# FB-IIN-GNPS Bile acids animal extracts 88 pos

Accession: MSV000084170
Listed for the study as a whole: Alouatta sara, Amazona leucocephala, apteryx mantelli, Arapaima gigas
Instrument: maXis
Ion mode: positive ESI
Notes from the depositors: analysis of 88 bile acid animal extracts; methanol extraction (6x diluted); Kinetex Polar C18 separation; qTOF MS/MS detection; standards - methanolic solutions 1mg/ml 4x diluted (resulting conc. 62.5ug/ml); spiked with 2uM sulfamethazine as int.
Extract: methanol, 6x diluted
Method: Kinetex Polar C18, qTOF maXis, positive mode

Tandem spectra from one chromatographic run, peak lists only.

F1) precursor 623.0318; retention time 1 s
#MZ|height
269.9388|4
289.9425|5
331.9534|8
351.9586|7
353.9570|4
393.9707|19
413.9764|14
415.9718|12
455.9879|16
457.9853|5
475.9928|18
477.9902|35
478.9872|4
540.0065|90
541.0086|11
558.0164|29
623.0317|100

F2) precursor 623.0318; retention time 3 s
#MZ|height
289.9431|4
291.9402|5
329.9601|4
331.9539|10
351.9609|7
373.9640|4
393.9720|19
395.9664|5
413.9780|14
415.9727|14
455.9859|19
457.9820|6
475.9935|19
477.9890|38
540.0056|95
541.0080|11
558.0172|32
623.0324|100

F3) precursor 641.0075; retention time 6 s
#MZ|height
602.0228|100
603.0272|13
622.0263|11
630.9962|7

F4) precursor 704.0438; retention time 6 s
#MZ|height
172.0574|5
602.0229|26
603.0272|8
644.0139|100
645.0148|21
685.9619|6

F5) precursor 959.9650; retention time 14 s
#MZ|height
104.1060|13
122.9262|12
221.0180|44
226.9528|43
236.9901|8
242.9252|34
258.8999|11
280.0926|100
296.0652|53
297.0667|7
348.0776|9
362.9293|12
378.9029|13
394.8725|8
430.9112|9
446.8873|18
462.8571|8
498.9030|9

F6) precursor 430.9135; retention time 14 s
#MZ|height
96.9259|6
104.1077|36
104.9931|10
112.8924|14
158.9638|95
159.9689|7
168.9616|13
169.9832|11
184.0742|8
199.9892|9
216.9239|8
221.0175|100
222.0199|8
226.9475|37
236.9946|31
242.9239|7
280.0926|72
296.0648|67

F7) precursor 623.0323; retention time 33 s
#MZ|height
289.9432|5
329.9579|4
331.9536|12
351.9605|7
393.9705|20
395.9671|4
413.9761|13
415.9732|12
455.9875|18
457.9814|5
475.9936|20
477.9899|33
478.9865|4
540.0063|100
541.0074|10
558.0169|28
559.0216|4
623.0322|100

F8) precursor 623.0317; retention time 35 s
#MZ|height
289.9420|5
291.9392|4
331.9525|9
351.9601|9
353.9543|4
373.9654|5
393.9702|18
413.9766|14
415.9727|13
455.9870|18
457.9836|5
475.9946|22
477.9888|36
478.9877|4
540.0058|98
541.0086|12
558.0176|30
623.0312|100

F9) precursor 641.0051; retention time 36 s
#MZ|height
602.0180|100
603.0239|19
641.0130|19

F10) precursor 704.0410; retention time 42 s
#MZ|height
369.0756|5
540.0007|8
572.9764|5
582.0063|14
602.0245|18
622.0439|10
644.0103|100
645.0118|11
677.9945|6

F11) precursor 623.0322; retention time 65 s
#MZ|height
289.9452|4
329.9572|4
331.9540|8
351.9580|7
393.9698|18
395.9677|4
413.9788|12
415.9721|13
455.9872|16
457.9813|6
475.9953|19
477.9896|34
478.9846|4
540.0060|87
541.0079|11
558.0166|31
559.0195|4
623.0323|100

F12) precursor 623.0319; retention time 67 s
#MZ|height
289.9428|6
291.9384|4
331.9534|10
351.9608|7
353.9568|4
393.9706|22
413.9776|12
415.9729|13
455.9877|18
457.9845|6
475.9948|23
477.9890|36
478.9882|4
540.0068|98
541.0112|12
558.0174|28
559.0202|5
623.0316|100

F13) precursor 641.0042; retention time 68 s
#MZ|height
168.0428|11
477.9888|18
575.9971|11
582.0170|14
602.0228|100
622.0237|15
641.0005|15

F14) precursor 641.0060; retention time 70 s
#MZ|height
540.0152|12
582.0161|14
602.0218|100
603.0321|35
641.0106|15

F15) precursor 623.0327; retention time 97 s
#MZ|height
269.9367|4
289.9432|5
331.9536|10
351.9600|7
353.9529|4
393.9712|19
413.9758|12
415.9716|11
455.9880|20
457.9847|7
475.9921|20
477.9897|32
478.9893|5
540.0060|90
541.0090|11
558.0160|32
559.0195|4
623.0325|100

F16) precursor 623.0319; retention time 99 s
#MZ|height
287.9482|5
289.9423|5
290.9279|5
291.9389|5
331.9548|11
351.9604|8
393.9706|23
413.9762|17
415.9716|14
455.9877|19
457.9863|5
475.9946|22
477.9894|36
478.9887|4
540.0060|97
541.0078|10
558.0164|31
623.0313|100

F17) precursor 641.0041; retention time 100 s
#MZ|height
602.0253|100
603.0292|23

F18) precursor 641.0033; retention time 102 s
#MZ|height
448.8865|11
540.0020|17
582.0218|16
602.0208|100
603.0375|16
622.0391|22
641.0125|30

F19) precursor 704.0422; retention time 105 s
#MZ|height
413.7527|5
602.0295|15
644.0114|100
645.0072|14
685.9719|6

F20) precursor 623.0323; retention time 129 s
#MZ|height
289.9425|5
290.9285|4
291.9383|4
331.9537|9
351.9587|8
353.9558|4
393.9705|20
413.9760|14
415.9722|12
455.9868|18
457.9808|5
475.9940|23
477.9893|38
478.9896|5
540.0062|97
541.0080|10
558.0155|31
623.0311|100

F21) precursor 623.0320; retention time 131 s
#MZ|height
287.9473|4
289.9417|5
291.9398|4
329.9585|4
331.9537|12
351.9602|9
393.9707|19
413.9758|14
415.9727|14
455.9858|19
457.9828|5
475.9938|21
477.9894|34
478.9890|5
540.0061|95
541.0100|12
558.0173|31
623.0317|100

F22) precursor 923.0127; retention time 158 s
#MZ|height
301.0734|100
302.0744|24
303.0705|6
644.0051|6
923.0186|25

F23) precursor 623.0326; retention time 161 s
#MZ|height
289.9453|6
331.9536|8
351.9594|8
353.9557|5
373.9651|4
393.9712|19
413.9772|12
415.9719|12
455.9869|16
457.9808|6
475.9940|16
477.9895|33
478.9880|4
540.0062|93
541.0085|13
558.0170|32
559.0211|4
623.0325|100

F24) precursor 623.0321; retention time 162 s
#MZ|height
289.9439|7
291.9375|5
331.9530|10
333.9488|4
351.9601|9
353.9551|4
393.9704|19
413.9760|14
415.9729|13
455.9880|19
457.9830|6
475.9935|21
477.9903|36
540.0066|97
541.0101|11
558.0163|30
559.0196|5
623.0319|100

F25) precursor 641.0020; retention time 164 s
#MZ|height
235.1298|9
540.0193|15
582.0094|11
602.0231|100
603.0242|11
637.9789|12
640.9982|15

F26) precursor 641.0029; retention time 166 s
#MZ|height
227.1025|10
602.0234|100
603.0267|26
604.0208|11
641.0003|19

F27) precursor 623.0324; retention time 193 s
#MZ|height
269.9373|5
289.9440|6
291.9388|6
331.9532|13
351.9589|7
353.9544|5
393.9701|22
413.9784|14
415.9720|14
455.9872|20
457.9847|7
475.9941|21
477.9889|37
478.9908|5
540.0060|100
541.0094|11
558.0171|34
623.0324|98

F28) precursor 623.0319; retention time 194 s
#MZ|height
269.9400|4
289.9422|6
291.9395|4
331.9532|11
351.9606|7
353.9568|5
373.9662|5
393.9703|20
413.9769|13
415.9731|15
455.9865|19
457.9841|5
475.9928|24
477.9895|40
540.0061|100
541.0089|13
558.0169|33
623.0329|100

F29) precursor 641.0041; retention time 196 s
#MZ|height
113.0282|17
184.0701|18
403.8707|13
455.9841|14
602.0203|100
603.0278|32
608.1790|13
639.3403|14

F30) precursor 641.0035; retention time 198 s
#MZ|height
161.1426|11
184.0757|17
295.2713|11
310.9846|10
400.0408|11
464.1399|11
511.1860|11
540.0107|14
602.0257|100
603.0168|13
622.0323|15

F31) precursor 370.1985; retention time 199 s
#MZ|height
104.1081|7
105.1084|6
124.9997|17
125.9964|5
137.0468|8
156.0724|6
179.0470|5
184.0744|100
185.0834|6
187.1366|11
192.1065|5
194.9118|5
263.0810|6
271.9226|7
297.9869|5

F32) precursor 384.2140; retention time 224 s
#MZ|height
104.1087|22
124.9991|12
127.1090|3
184.0734|100
199.0482|3
201.1490|10
240.0964|3
258.1064|5
384.2117|3

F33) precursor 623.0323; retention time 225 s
#MZ|height
269.9380|5
289.9440|6
331.9539|10
351.9613|9
353.9566|4
393.9706|24
413.9760|12
415.9721|13
455.9878|17
457.9807|6
475.9923|21
477.9882|36
478.9883|5
540.0070|94
541.0101|10
558.0162|34
559.0192|5
623.0323|100

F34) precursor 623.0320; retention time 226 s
#MZ|height
125.9923|5
287.9471|4
289.9443|6
329.9567|5
331.9526|10
351.9601|9
353.9562|5
393.9697|21
413.9775|13
415.9718|14
455.9877|20
457.9824|9
475.9934|24
477.9893|40
540.0063|100
541.0089|12
558.0175|34
623.0320|91

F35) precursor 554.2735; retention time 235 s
#MZ|height
104.1090|12
148.0048|84
184.0731|52
375.2293|12
393.2410|27
411.2520|43
429.2607|80
430.2686|16
447.2687|34
448.2733|10
482.2328|22
500.2452|32
501.2454|12
518.2585|32
534.2147|9
534.3184|12
536.2617|19
552.2286|100

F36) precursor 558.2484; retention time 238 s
#MZ|height
146.0603|4
183.1259|3
184.0740|7
207.0871|4
227.1358|4
227.1747|3
241.9978|3
254.1638|3
317.2281|3
337.1411|3
353.2485|8
355.2602|4
436.2950|19
495.2202|3
535.2347|3
552.2090|3
556.2907|5
558.2477|100

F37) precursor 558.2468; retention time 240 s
#MZ|height
107.0449|7
126.0232|11
147.1155|9
175.1437|14
184.0724|14
185.1271|8
289.2129|17
309.2557|9
339.2833|11
414.2984|21
436.2914|11
462.2794|9
538.2419|7
538.3035|7
540.3246|13
543.3005|9
556.2293|9
558.2461|100

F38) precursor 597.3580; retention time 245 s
#MZ|height
104.1087|9
126.0220|10
184.0729|100
237.1228|8
502.2325|15
518.1998|44
520.1968|14
520.2338|15
536.2083|26
553.2108|8
554.2440|69
555.2466|24
557.2465|8
572.2547|56
573.2592|16
574.2551|20
580.3516|8
597.3562|8

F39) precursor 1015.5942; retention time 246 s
#MZ|height
126.0244|10
337.2499|24
460.2568|13
461.2604|13
462.2683|94
463.2665|20
464.2721|19
465.2700|8
478.2608|46
479.2594|10
480.2758|100
481.2838|53
496.2696|23
498.2880|27
514.2817|13
515.2856|10
516.2962|17
560.2672|9

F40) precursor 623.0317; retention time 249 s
#MZ|height
289.9430|5
331.9535|9
351.9596|6
353.9565|4
393.9701|18
413.9765|12
415.9727|11
455.9860|15
457.9824|4
475.9926|17
477.9891|33
540.0056|83
541.0090|10
558.0162|28
623.0314|100

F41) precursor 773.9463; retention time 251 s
#MZ|height
337.2524|16
338.2562|4
462.2667|100
463.2701|30
464.2685|8
480.2772|47
481.2809|14
482.2779|4
498.2880|29
499.2905|9
516.2978|11
517.2994|3

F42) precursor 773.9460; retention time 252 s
#MZ|height
319.2425|3
337.2522|18
338.2566|4
462.2665|100
463.2694|29
464.2681|8
480.2771|48
481.2807|15
482.2774|4
498.2881|26
499.2906|7
516.2988|9
517.3039|3

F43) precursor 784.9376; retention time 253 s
#MZ|height
319.2463|6
337.2492|23
338.2616|7
462.2679|100
463.2698|28
464.2726|12
480.2760|45
481.2809|13
484.2430|6
498.2904|26
499.2918|9
502.2559|12
516.3065|9
520.2725|17
521.2646|6
538.2792|86
539.2820|28
540.2863|9

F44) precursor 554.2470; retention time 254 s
#MZ|height
104.1079|6
148.0019|13
184.0732|76
197.1316|4
393.2436|4
410.3407|11
429.2480|4
484.2426|4
500.2186|5
502.2567|5
504.3322|5
518.2226|11
520.2563|6
535.3552|10
536.2339|25
536.3484|4
537.2429|9
554.2465|100

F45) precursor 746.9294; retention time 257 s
#MZ|height
126.0219|10
337.2525|6
355.2635|8
462.2661|11
463.2727|3
480.2770|100
481.2804|29
482.2788|8
498.2881|29
499.2914|9

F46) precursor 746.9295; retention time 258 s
#MZ|height
126.0220|11
337.2525|10
355.2626|9
462.2664|13
463.2696|4
480.2776|100
481.2805|29
482.2776|8
498.2875|28
499.2916|7

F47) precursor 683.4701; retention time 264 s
#MZ|height
136.1197|6
155.0578|6
184.0746|6
188.1267|6
208.0679|8
335.2115|6
339.2696|13
351.2129|5
353.2292|100
354.2333|38
464.2814|10
465.3038|7
502.2184|5
509.3084|8
648.3089|6
648.3434|7

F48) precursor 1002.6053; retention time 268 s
#MZ|height
464.2822|100
465.2853|37
466.2838|10
482.2926|17
483.2961|6
500.3032|4

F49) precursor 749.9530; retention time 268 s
#MZ|height
339.2686|4
464.2824|100
465.2860|30
466.2829|8
482.2928|12
483.2962|4

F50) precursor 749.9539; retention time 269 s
#MZ|height
339.2680|3
464.2820|100
465.2853|30
466.2829|8
482.2930|12
483.2971|4

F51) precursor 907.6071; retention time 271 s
#MZ|height
319.2430|4
337.2527|22
338.2545|7
354.2785|100
355.2816|25
356.2861|4
372.2884|68
373.2917|16
390.2988|20
408.3098|34
409.3122|11
464.2820|44
465.2849|9
482.2961|5

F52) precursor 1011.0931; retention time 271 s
#MZ|height
464.2821|81
465.2857|27
466.2838|8
482.2935|34
483.2940|10
484.2918|5
486.2638|3
500.3036|13
501.3039|4
504.2732|8
505.2729|3
522.2859|100
523.2899|25
524.2863|11
999.6010|8
1000.6005|6

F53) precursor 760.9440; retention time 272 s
#MZ|height
148.0038|4
339.2704|4
464.2824|100
465.2848|29
466.2820|12
482.2926|14
483.3023|4
486.2650|22
487.2643|7
500.3065|4
504.2750|29
505.2764|10
506.2773|3
522.2855|63
523.2881|19
524.2875|7

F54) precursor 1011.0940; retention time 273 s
#MZ|height
464.2822|99
465.2845|27
466.2840|7
482.2919|45
483.2979|10
484.2903|3
486.2657|4
500.3040|16
501.3054|5
504.2755|11
505.2788|3
522.2853|100
523.2880|31
524.2934|11
525.2868|3
999.6064|10
1000.6027|7
1001.6041|3

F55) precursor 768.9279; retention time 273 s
#MZ|height
201.1664|3
208.0588|3
339.2663|5
464.2830|100
465.2851|34
466.2824|8
482.2901|8
486.2646|11
502.2314|5
504.2747|10
522.2855|32
523.2907|9
524.2813|4
544.2611|4

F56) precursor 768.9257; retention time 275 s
#MZ|height
126.0211|4
184.0755|4
339.2706|8
464.2805|100
465.2837|23
466.2804|7
482.3069|8
486.2586|8
487.2699|6
502.2289|4
503.2355|4
504.2718|20
520.2421|4
522.2866|47
523.3011|11
538.2454|5
544.2735|9
688.1241|4

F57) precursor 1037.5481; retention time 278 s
#MZ|height
464.2839|100
465.2878|32
482.2933|25
500.3059|28
501.3086|10
502.2239|16
504.2760|16
522.2850|36
523.2939|9
538.2507|21
965.5038|51
966.5076|26
967.5024|14
1001.5191|11
1002.5317|14
1019.5381|20
1020.5226|9
1037.5485|27

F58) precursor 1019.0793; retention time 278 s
#MZ|height
464.2820|47
465.2856|11
466.2828|5
482.2911|19
483.2957|6
500.3051|31
501.3069|10
504.2726|6
522.2850|100
523.2870|21
524.2918|6
544.2659|6
999.5989|4
1000.6003|3

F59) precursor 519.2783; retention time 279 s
#MZ|height
126.0227|7
148.0044|59
215.1797|5
229.1570|5
321.2549|6
339.2701|24
340.2748|5
361.2516|10
397.2710|37
464.2820|98
465.2851|33
466.2831|12
486.2641|100
487.2707|8
502.2277|23
503.2316|11
504.2745|53
505.2794|5

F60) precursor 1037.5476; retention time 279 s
#MZ|height
464.2810|100
465.2886|44
466.2825|23
467.2779|8
482.2883|12
483.2975|8
500.3063|19
502.2244|13
504.2766|10
522.2842|44
523.2888|16
538.2487|26
544.2723|18
965.5056|37
966.5069|23
983.5060|8
1019.5375|10
1037.5474|19

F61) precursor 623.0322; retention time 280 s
#MZ|height
289.9430|6
331.9540|12
351.9597|9
353.9550|5
393.9709|22
395.9670|5
413.9771|14
415.9711|12
455.9877|19
457.9828|7
475.9925|23
477.9892|37
478.9861|5
540.0057|100
541.0073|11
558.0165|32
559.0195|5
623.0319|99

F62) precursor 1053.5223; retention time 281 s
#MZ|height
464.2812|56
465.2853|29
482.2939|22
500.3036|22
504.2700|25
518.2044|100
519.2038|38
520.3012|16
522.2898|81
523.2888|28
536.2136|23
544.2657|40
965.4977|15
981.4731|25
982.4888|19
1017.5040|18
1037.5358|19
1053.5282|14

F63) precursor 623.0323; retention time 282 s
#MZ|height
289.9432|6
329.9566|4
331.9526|13
333.9487|5
351.9597|10
373.9654|5
393.9700|21
413.9761|16
415.9728|15
455.9869|21
457.9839|6
475.9922|24
477.9884|36
478.9879|4
540.0054|90
541.0095|12
558.0164|35
623.0308|100

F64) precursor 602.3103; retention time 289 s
#MZ|height
149.1268|4
163.1443|4
184.0714|6
194.1210|3
201.1666|5
215.1821|5
240.0975|3
255.2109|6
269.0697|4
369.3069|6
387.3227|4
388.3355|6
400.2923|3
558.2286|5
594.2528|4
596.2941|6
598.2813|3
602.3116|100

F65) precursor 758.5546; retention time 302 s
#MZ|height
339.2672|5
356.2951|17
357.2935|4
365.2285|3
367.2451|100
368.2487|21

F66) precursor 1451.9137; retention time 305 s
#MZ|height
466.2976|84
467.3009|24
468.2984|6
484.3088|40
485.3118|12
486.3118|3
967.6091|100
968.6127|60
969.6100|27
970.6163|8

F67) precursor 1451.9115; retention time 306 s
#MZ|height
466.2974|93
467.3009|26
468.2995|7
482.2955|4
484.3085|44
485.3117|15
486.3104|4
965.5920|3
967.6100|100
968.6116|60
969.6128|25
970.6135|11

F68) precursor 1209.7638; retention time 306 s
#MZ|height
466.2983|100
467.3017|28
468.2964|9
482.2916|4
484.3087|35
485.3130|11
486.3103|3
967.6097|38
968.6113|21
969.6166|11
970.6082|3

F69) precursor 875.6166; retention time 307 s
#MZ|height
321.2600|3
339.2701|12
340.2700|4
356.2949|100
357.2978|24
358.3014|4
374.3066|18
375.3080|5
392.3156|17
466.2992|10
467.3005|5

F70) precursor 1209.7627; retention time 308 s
#MZ|height
466.2983|100
467.3012|29
468.2989|8
482.2926|13
483.2957|4
484.3079|32
485.3110|9
486.3116|5
965.6008|4
967.6122|34
968.6132|17
969.6103|10
970.6152|4

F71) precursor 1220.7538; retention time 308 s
#MZ|height
466.2984|81
467.2984|29
468.3011|6
482.2995|12
484.3060|30
485.3146|10
488.2825|8
504.2776|23
505.2779|8
506.2884|100
507.2930|33
508.2862|6
967.6092|27
968.6172|14
969.6124|13
989.5857|18
990.5904|17
991.5994|7

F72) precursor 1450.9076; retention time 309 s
#MZ|height
466.2971|100
467.3030|40
468.3022|5
482.2923|26
483.2958|7
484.3087|60
485.3103|22
486.3084|5
506.2839|3
965.5927|13
966.5889|9
967.6110|92
968.6143|58
969.6149|27
970.6074|10

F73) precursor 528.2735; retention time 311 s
#MZ|height
126.0226|4
133.1024|4
159.1157|2
184.0742|5
187.1559|2
189.1132|3
203.1812|4
229.1918|2
257.2213|2
279.2327|2
324.2757|2
337.2548|2
384.3262|3
466.3036|4
467.2908|3
520.2203|4
526.2624|12
528.2736|100

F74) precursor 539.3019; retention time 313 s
#MZ|height
109.1008|3
184.0732|38
185.0756|3
441.3328|26
442.3307|6
443.3450|3
459.3456|100
460.3463|19
504.3161|5
520.2117|3
536.2012|6
